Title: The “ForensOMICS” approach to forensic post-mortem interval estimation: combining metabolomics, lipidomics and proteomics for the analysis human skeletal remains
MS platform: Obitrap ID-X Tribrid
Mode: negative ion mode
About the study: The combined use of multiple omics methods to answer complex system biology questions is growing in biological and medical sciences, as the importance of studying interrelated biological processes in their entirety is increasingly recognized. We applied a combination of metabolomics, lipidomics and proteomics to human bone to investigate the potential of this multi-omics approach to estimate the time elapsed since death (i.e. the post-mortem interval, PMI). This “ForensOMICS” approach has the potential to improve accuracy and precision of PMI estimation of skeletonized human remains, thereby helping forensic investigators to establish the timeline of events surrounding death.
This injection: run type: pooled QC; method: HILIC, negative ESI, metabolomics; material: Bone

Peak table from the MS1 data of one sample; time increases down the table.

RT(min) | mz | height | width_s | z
7.80 | 845.597 | 1.8e5 | 5 | 1
7.80 | 772.592 | 1.6e5 | 6 | -
7.80 | 889.673 | 8.9e4 | 5 | 1
7.80 | 919.705 | 5.7e4 | 17 | 1
7.80 | 824.590 | 5.6e4 | 12 | -
7.80 | 767.579 | 4.8e4 | 3 | -
7.80 | 962.736 | 4.7e4 | 10 | -
7.81 | 644.545 | 1.2e5 | 5 | -
7.81 | 570.509 | 8.0e4 | 5 | -
7.81 | 650.865 | 5.4e4 | 20 | -
7.81 | 560.884 | 5.3e4 | 7 | -
7.81 | 1026.786 | 5.2e4 | 14 | -
7.81 | 913.681 | 4.9e4 | 36 | -
7.81 | 695.544 | 4.9e4 | 6 | -
7.82 | 849.605 | 6.9e4 | 9 | -
7.84 | 833.611 | 2.1e5 | 6 | 1
7.85 | 855.594 | 1.9e5 | 5 | 1
7.85 | 873.667 | 1.3e5 | 6 | 1
7.85 | 635.571 | 7.3e4 | 6 | 1
7.85 | 823.588 | 7.0e4 | 10 | -
7.85 | 861.606 | 5.6e4 | 7 | -
7.85 | 923.581 | 5.3e4 | 4 | -
7.86 | 911.678 | 1.5e5 | 34 | 1
7.86 | 1101.012 | 1.1e5 | 4 | -
7.86 | 915.691 | 7.6e4 | 7 | 1
7.86 | 1051.798 | 7.2e4 | 18 | 1
7.86 | 811.592 | 6.5e4 | 6 | 1
7.86 | 772.374 | 5.1e4 | 9 | 1
7.87 | 722.501 | 2.5e5 | 5 | 1
7.87 | 995.700 | 1.1e5 | 11 | -
7.87 | 647.535 | 1.1e5 | 5 | 1
7.87 | 483.326 | 9.5e4 | 9 | 1
7.87 | 792.571 | 5.7e4 | 5 | -
7.87 | 767.566 | 4.9e4 | 5 | -
7.87 | 957.700 | 4.8e4 | 9 | -
7.87 | 709.560 | 1.7e5 | 6 | 1
7.87 | 762.561 | 1.3e5 | 5 | -
7.87 | 723.574 | 1.2e5 | 5 | 1
7.87 | 708.612 | 1.1e5 | 5 | 1
7.87 | 1025.782 | 7.1e4 | 13 | -
7.87 | 928.672 | 5.0e4 | 7 | -
7.87 | 793.578 | 4.8e4 | 6 | -
7.88 | 1127.028 | 1.7e5 | 3 | -
7.88 | 983.846 | 1.0e5 | 4 | 1
7.88 | 748.551 | 8.6e4 | 3 | 1
7.88 | 961.732 | 7.7e4 | 10 | -
7.88 | 730.537 | 7.2e4 | 7 | 1
7.88 | 897.421 | 6.7e4 | 6 | 1
7.89 | 980.703 | 2.3e5 | 20 | -
7.89 | 583.491 | 2.1e5 | 5 | 1
7.89 | 953.684 | 2.1e5 | 15 | 1
7.89 | 761.447 | 1.6e5 | 5 | 1
7.89 | 862.638 | 1.5e5 | 4 | -
7.89 | 618.521 | 8.7e4 | 4 | -
7.89 | 689.448 | 6.7e4 | 6 | -
7.89 | 869.760 | 6.5e4 | 5 | 1
7.89 | 820.593 | 6.4e4 | 6 | -
7.89 | 835.451 | 5.9e4 | 6 | 1
7.89 | 809.647 | 4.8e4 | 5 | 1
7.89 | 829.641 | 4.7e4 | 6 | 1
7.90 | 837.607 | 2.5e5 | 6 | 1
7.90 | 747.575 | 2.2e5 | 6 | -
7.90 | 967.814 | 1.8e5 | 4 | 1
7.90 | 628.550 | 1.7e5 | 5 | 1
7.90 | 597.427 | 1.6e5 | 4 | 1
7.90 | 829.434 | 1.4e5 | 6 | 1
7.90 | 1102.005 | 1.3e5 | 5 | 1
7.90 | 1125.960 | 7.9e4 | 3 | 1
7.90 | 808.631 | 7.3e4 | 6 | -
7.90 | 624.449 | 7.0e4 | 7 | 1
7.90 | 889.637 | 6.8e4 | 6 | 1
7.90 | 767.464 | 6.5e4 | 6 | 1
7.90 | 605.474 | 4.6e4 | 5 | 1
7.91 | 545.455 | 2.1e5 | 5 | 1
7.91 | 745.469 | 6.0e4 | 6 | 1
7.91 | 601.476 | 5.7e4 | 5 | -
7.91 | 667.446 | 5.7e4 | 6 | 1
7.91 | 857.600 | 5.5e4 | 8 | 1
7.92 | 835.662 | 1.5e5 | 5 | 1
7.92 | 677.482 | 1.1e5 | 5 | 1
7.92 | 788.577 | 5.6e4 | 5 | -
7.92 | 651.471 | 5.1e4 | 5 | -
7.93 | 661.587 | 9.5e4 | 5 | 1
7.94 | 781.579 | 1.5e5 | 5 | 1
7.94 | 604.456 | 1.4e5 | 6 | 1
7.94 | 445.258 | 1.2e5 | 71 | -
7.94 | 906.631 | 5.4e4 | 5 | -
7.95 | 356.279 | 1.3e5 | 4 | -
7.95 | 833.648 | 1.3e5 | 6 | 1
7.95 | 803.563 | 1.1e5 | 5 | 1
7.95 | 1031.697 | 1.1e5 | 16 | 1
7.95 | 623.451 | 9.8e4 | 11 | -
7.96 | 895.684 | 2.4e5 | 20 | 1
7.98 | 609.528 | 6.8e4 | 4 | -
7.98 | 531.440 | 4.6e4 | 5 | -
7.99 | 1057.713 | 2.1e5 | 13 | 1
7.99 | 841.641 | 1.7e5 | 6 | 1
7.99 | 1125.702 | 5.0e4 | 14 | 1
8.00 | 832.565 | 6.8e4 | 6 | -
8.03 | 815.626 | 8.4e4 | 6 | 1
8.03 | 709.560 | 8.3e4 | 5 | 1
8.03 | 671.581 | 5.8e4 | 5 | 1
8.04 | 607.456 | 2.2e5 | 5 | -
8.04 | 586.495 | 1.1e5 | 5 | -
8.04 | 858.579 | 6.7e4 | 8 | 1
8.05 | 847.663 | 1.9e5 | 5 | 1
8.05 | 863.623 | 1.7e5 | 19 | 1
8.05 | 624.538 | 7.5e4 | 4 | -
8.05 | 471.382 | 6.1e4 | 4 | -
8.05 | 757.536 | 5.5e4 | 5 | -
8.05 | 614.516 | 4.6e4 | 3 | -
8.06 | 818.586 | 1.0e5 | 10 | 1
8.06 | 678.532 | 5.4e4 | 6 | -
8.07 | 652.511 | 2.5e5 | 5 | 1
8.07 | 721.560 | 9.4e4 | 5 | 1
8.07 | 844.603 | 1.5e5 | 5 | 1
8.07 | 623.534 | 1.2e5 | 5 | -
8.07 | 781.578 | 1.2e5 | 6 | -
8.07 | 909.660 | 8.6e4 | 20 | -
8.07 | 803.563 | 8.0e4 | 5 | -
8.07 | 816.609 | 5.8e4 | 5 | 1
8.07 | 1009.861 | 5.7e4 | 5 | -
8.07 | 679.548 | 4.6e4 | 5 | -
8.08 | 889.637 | 2.0e5 | 7 | 1
8.08 | 571.495 | 1.2e5 | 5 | 1
8.08 | 750.542 | 7.7e4 | 4 | 1
8.08 | 933.660 | 6.9e4 | 28 | -
8.08 | 695.502 | 5.7e4 | 3 | 1
8.08 | 977.727 | 5.5e4 | 10 | -
8.09 | 723.575 | 2.5e5 | 5 | 1
8.09 | 394.261 | 1.3e5 | 36 | 1
8.09 | 608.455 | 1.3e5 | 7 | 1
8.09 | 809.575 | 1.2e5 | 6 | 1
8.09 | 795.559 | 1.2e5 | 4 | 1
8.09 | 893.668 | 9.9e4 | 15 | -
8.09 | 598.514 | 7.8e4 | 4 | 1
8.09 | 1045.713 | 7.5e4 | 30 | -
8.09 | 725.606 | 7.3e4 | 5 | 1
8.09 | 769.577 | 6.3e4 | 8 | -
8.09 | 915.651 | 4.8e4 | 10 | -
8.09 | 827.584 | 4.7e4 | 6 | 1
8.10 | 581.432 | 1.8e5 | 5 | 1
8.10 | 801.622 | 1.5e5 | 6 | -
8.10 | 369.239 | 1.2e5 | 59 | 1
8.10 | 628.550 | 1.1e5 | 5 | 1
8.10 | 1019.698 | 7.5e4 | 21 | -
8.10 | 829.579 | 6.9e4 | 7 | -
8.10 | 676.391 | 5.6e4 | 18 | -
8.11 | 481.329 | 2.3e5 | 22 | 1
8.11 | 508.347 | 2.0e5 | 34 | -
8.11 | 700.526 | 7.6e4 | 3 | 1
8.11 | 1035.803 | 4.7e4 | 19 | -
8.12 | 559.344 | 1.8e5 | 60 | 1
8.12 | 807.594 | 9.0e4 | 4 | -
8.12 | 1041.718 | 6.6e4 | 13 | 1
8.12 | 934.662 | 5.7e4 | 26 | -
8.12 | 705.438 | 4.6e4 | 6 | -
8.13 | 835.663 | 8.7e4 | 5 | 1
8.13 | 985.747 | 5.9e4 | 5 | 1
8.16 | 813.622 | 5.7e4 | 13 | -
8.16 | 712.836 | 5.0e4 | 21 | -
8.17 | 1190.276 | 2.6e5 | 5 | 1
8.17 | 1163.258 | 2.6e5 | 5 | 1
8.17 | 929.683 | 7.7e4 | 9 | 1
8.17 | 439.282 | 6.8e4 | 19 | -
8.17 | 876.735 | 5.5e4 | 6 | -
8.18 | 919.685 | 2.4e5 | 14 | 1
8.18 | 452.921 | 1.2e5 | 46 | -
8.18 | 811.587 | 1.1e5 | 11 | 1
8.18 | 644.849 | 8.5e4 | 20 | -
8.18 | 520.908 | 8.0e4 | 22 | -
8.18 | 635.534 | 6.3e4 | 6 | -
8.18 | 943.722 | 6.2e4 | 16 | 1
8.18 | 504.863 | 4.7e4 | 23 | -
8.19 | 664.511 | 1.4e5 | 5 | 1
8.19 | 959.677 | 9.0e4 | 18 | -
8.19 | 903.652 | 5.8e4 | 7 | 1
8.19 | 831.560 | 5.6e4 | 16 | -
8.19 | 588.895 | 5.3e4 | 14 | -
8.19 | 747.427 | 4.8e4 | 22 | -
8.20 | 710.501 | 1.8e5 | 5 | 1
8.20 | 576.861 | 9.1e4 | 21 | -
8.20 | 875.731 | 7.4e4 | 14 | -
8.21 | 582.878 | 9.8e4 | 15 | -
8.21 | 756.550 | 7.8e4 | 6 | 1
8.21 | 730.538 | 7.0e4 | 5 | 1
8.21 | 827.579 | 6.9e4 | 6 | 1
8.21 | 915.691 | 6.2e4 | 6 | -
8.21 | 589.518 | 6.2e4 | 15 | -
8.21 | 527.445 | 5.0e4 | 5 | -
8.22 | 936.680 | 1.1e5 | 21 | -
8.23 | 514.891 | 1.7e5 | 23 | -
8.23 | 626.534 | 8.5e4 | 6 | 1
8.23 | 960.678 | 7.4e4 | 18 | -
8.23 | 650.866 | 6.6e4 | 19 | -
8.23 | 430.926 | 6.3e4 | 21 | -
8.23 | 854.598 | 5.2e4 | 9 | 1
8.23 | 698.500 | 5.1e4 | 4 | -
8.23 | 652.511 | 4.9e4 | 5 | -
8.23 | 769.580 | 4.7e4 | 6 | -
